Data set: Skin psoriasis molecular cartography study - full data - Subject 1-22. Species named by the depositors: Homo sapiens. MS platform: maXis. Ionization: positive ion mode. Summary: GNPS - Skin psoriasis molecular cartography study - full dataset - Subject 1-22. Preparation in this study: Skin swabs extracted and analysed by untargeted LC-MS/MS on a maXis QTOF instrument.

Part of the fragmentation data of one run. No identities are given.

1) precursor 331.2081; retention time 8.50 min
105.0329|20, 117.0903|20, 136.0813|23, 147.0812|30, 149.0594|298, 150.0615|45, 329.1653|34, 329.1863|32, 329.2517|33, 331.2087|999

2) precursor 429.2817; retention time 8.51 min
158.9602|31, 167.0096|29, 226.9439|46, 261.1097|47, 328.9650|28, 363.2505|29, 387.2413|71, 427.2675|42, 427.2999|44, 429.2822|999

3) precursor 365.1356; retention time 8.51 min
137.0240|37, 157.1206|74, 158.9654|52, 175.1304|46, 184.8859|63, 252.1409|35, 280.1577|52, 349.2603|104, 363.1786|42, 365.1359|999

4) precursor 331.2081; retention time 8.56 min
91.0495|23, 102.0922|25, 149.0604|453, 149.0922|25, 150.0656|56, 245.0362|24, 313.2911|23, 329.1971|63, 329.2354|26, 331.2083|999

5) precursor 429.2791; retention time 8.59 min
177.1193|38, 191.1842|47, 199.1481|46, 216.9194|46, 224.9982|40, 226.9525|160, 229.1948|38, 381.8589|46, 427.2440|62, 429.2819|999

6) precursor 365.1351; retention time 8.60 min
157.1214|37, 157.1455|41, 162.9963|38, 177.1288|36, 207.9273|33, 347.3246|42, 349.2577|152, 363.1768|63, 363.2491|42, 365.1364|999

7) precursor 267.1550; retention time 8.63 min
113.0599|78, 175.1312|101, 179.0691|79, 189.0479|93, 191.1455|93, 192.1851|86, 195.1368|90, 249.1414|99, 250.1436|84, 267.1574|999

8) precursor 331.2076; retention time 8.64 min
90.9878|20, 123.0783|26, 149.0612|288, 150.0582|30, 151.0996|22, 218.1256|20, 313.2838|26, 329.1953|47, 329.2446|29, 331.2097|999

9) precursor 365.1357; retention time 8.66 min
107.9677|32, 117.0911|107, 157.1203|34, 181.1319|44, 226.9522|64, 242.8432|34, 280.9170|37, 349.2173|39, 349.2584|47, 365.1353|999

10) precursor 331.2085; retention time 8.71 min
91.0535|21, 117.0738|22, 119.0844|22, 147.9982|18, 149.0594|238, 150.0630|32, 295.1922|26, 329.1606|27, 329.1977|52, 331.2072|999

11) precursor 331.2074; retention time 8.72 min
93.0717|20, 95.0153|23, 107.9671|19, 141.0945|21, 149.0594|214, 191.1738|19, 239.2386|19, 255.1268|22, 329.1945|67, 331.2082|999
